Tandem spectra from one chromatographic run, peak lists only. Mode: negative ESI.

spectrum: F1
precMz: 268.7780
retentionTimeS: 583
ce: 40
mass: [126.905, 268.778]
h: [100, 20]

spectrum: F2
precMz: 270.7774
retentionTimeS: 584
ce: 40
mass: [126.905, 268.778, 270.777]
h: [100, 6, 29]

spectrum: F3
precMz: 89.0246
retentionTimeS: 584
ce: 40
mass: [89.025, 89.475]
h: [100, 3]

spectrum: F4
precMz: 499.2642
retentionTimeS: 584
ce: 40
mass: [59.014, 78.959, 140.011, 142.018, 201.054, 214.048, 218.062, 219.065, 295.294, 296.298, 297.301, 298.305, 299.308]
h: [5, 24, 6, 9, 4, 4, 2, 4, 8, 33, 87, 100, 66]

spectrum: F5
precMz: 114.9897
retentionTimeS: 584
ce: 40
mass: [68.996, 69.999, 84.991, 99.926, 112.986, 113.003]
h: [100, 3, 3, 3, 5, 2]

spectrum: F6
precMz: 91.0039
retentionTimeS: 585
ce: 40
mass: [51.718, 54.489, 57.327, 60.415, 63.510, 89.025]
h: [12, 13, 13, 12, 12, 100]

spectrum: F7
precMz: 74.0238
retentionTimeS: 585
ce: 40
mass: [55.010, 56.013, 72.008, 72.017, 74.024]
h: [1, 6, 2, 8, 100]

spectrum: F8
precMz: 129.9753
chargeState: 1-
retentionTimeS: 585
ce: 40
mass: [59.014, 61.988, 84.986, 85.030, 85.066, 87.045, 88.041, 99.926, 101.043, 102.047, 102.989, 128.035]
h: [2, 100, 9, 2, 2, 8, 2, 7, 3, 7, 4, 4]

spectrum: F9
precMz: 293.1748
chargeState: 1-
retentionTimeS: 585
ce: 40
mass: [57.975, 71.014, 127.076, 130.983, 192.115, 207.138, 218.094, 220.146, 221.154, 222.157, 235.133, 236.105, 237.108]
h: [11, 10, 3, 3, 8, 5, 4, 58, 100, 13, 4, 55, 9]

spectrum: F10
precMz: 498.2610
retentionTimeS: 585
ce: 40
mass: [59.014, 78.959, 112.986, 140.011, 142.018, 201.055, 214.047, 219.063, 294.290, 295.296, 296.298, 297.301, 298.305, 299.308]
h: [6, 22, 2, 5, 6, 2, 2, 5, 4, 15, 44, 100, 74, 32]

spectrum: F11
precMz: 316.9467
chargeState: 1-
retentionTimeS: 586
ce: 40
mass: [112.986, 176.843]
h: [100, 2]

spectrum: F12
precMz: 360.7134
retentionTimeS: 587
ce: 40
mass: [61.988, 68.995, 71.014, 112.986, 126.905, 220.146, 221.153, 236.105, 250.049, 360.714]
h: [2, 3, 3, 2, 100, 9, 18, 25, 2, 20]

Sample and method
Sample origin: Caenorhabditis elegans
Method: negative mode
Fraction: 4-4.5 min
Treatment: heat shock
Sample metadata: fractionation: fraction 4-4.5 min
Project: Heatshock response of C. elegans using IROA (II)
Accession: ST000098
